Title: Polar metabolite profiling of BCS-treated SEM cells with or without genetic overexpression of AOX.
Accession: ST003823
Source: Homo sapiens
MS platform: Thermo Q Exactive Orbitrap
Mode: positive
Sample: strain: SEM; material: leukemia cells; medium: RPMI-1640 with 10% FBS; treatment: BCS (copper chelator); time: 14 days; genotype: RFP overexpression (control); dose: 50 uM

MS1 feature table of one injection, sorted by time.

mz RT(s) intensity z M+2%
248.077 186 1.1e5 - -
284.293 186 4.2e4 - -
421.320 186 4.0e4 - -
271.092 187 2.3e5 - -
190.107 187 1.5e5 - -
216.050 187 1.1e5 - -
169.133 187 1.0e5 - -
120.065 187 9.4e4 - -
235.059 187 7.8e4 - -
504.886 187 7.8e4 - -
173.164 187 4.3e4 - -
218.081 189 8.2e4 - -
215.138 189 5.6e4 - -
177.112 189 4.8e4 - -
399.062 190 7.2e4 - -
341.042 190 4.7e4 - -
145.985 190 4.6e4 - -
261.242 190 4.2e4 - -
232.117 192 1.4e5 - -
455.176 192 1.4e5 - -
166.087 192 1.3e5 - -
188.091 192 7.6e4 - -
123.080 192 7.6e4 - -
184.112 192 7.5e4 - -
693.985 192 5.5e4 - -
204.086 192 4.8e4 - -
144.102 192 3.8e4 - -
188.128 193 4.6e5 - -
246.169 193 4.6e5 1 -
203.175 193 1.8e5 - -
444.378 193 1.3e5 - -
141.066 193 1.2e5 - -
263.095 193 7.7e4 - -
173.092 193 6.1e4 - -
205.191 193 4.9e4 - -
81.044 193 4.1e4 - -
247.166 195 2.8e5 - -
167.094 195 2.2e5 - -
313.102 195 2.1e5 - -
166.105 195 1.6e5 - -
286.127 195 7.5e4 - -
98.984 195 7.4e4 - -
302.195 195 6.5e4 - -
631.024 195 6.2e4 - -
185.044 195 6.2e4 - -
144.065 195 5.4e4 - -
150.112 195 4.9e4 - -
498.878 196 5.0e5 1 29
136.087 196 4.1e5 - -
626.007 196 2.1e5 - -
188.079 196 1.1e5 - -
250.093 196 1.1e5 - -
942.811 196 1.1e5 - -
472.913 196 1.0e5 - -
159.076 196 8.7e4 - -
207.159 196 5.7e4 - -
944.809 196 5.3e4 - -
104.070 198 4.9e5 - -
124.112 198 1.6e5 - -
148.096 198 1.0e5 - -
125.096 198 8.8e4 - -
140.070 198 7.6e4 - -
253.081 198 7.1e4 - -
135.080 198 7.0e4 - -
285.205 198 4.6e4 - -
71.085 198 4.5e4 - -
189.131 198 4.4e4 - -
172.060 198 4.3e4 - -
279.092 198 4.1e4 - -
662.017 199 1.4e5 - -
97.076 199 8.9e4 - -
166.106 199 8.0e4 - -
200.091 199 7.5e4 - -
926.817 199 7.3e4 - -
160.096 199 6.6e4 - -
648.457 199 6.3e4 - -
235.153 199 5.8e4 - -
240.086 201 4.3e5 1 -
130.050 201 1.7e5 - -
243.111 201 1.5e5 - -
633.021 201 8.6e4 - -
297.107 201 8.3e4 - -
97.651 201 7.6e4 - -
126.055 201 7.4e4 - -
270.154 201 7.3e4 - -
615.987 201 5.9e4 - -
270.115 201 5.5e4 - -
164.067 201 5.0e4 - -
912.840 202 2.6e5 1 -
532.013 202 2.0e5 - -
905.887 202 2.0e5 - -
232.081 202 1.2e5 - -
156.065 202 1.0e5 - -
211.071 202 6.7e4 - -
524.957 202 6.2e4 - -
293.174 202 5.6e4 - -
400.252 202 5.2e4 - -
911.845 204 2.5e5 - -
894.844 204 2.5e5 1 40
484.898 204 2.2e5 1 -
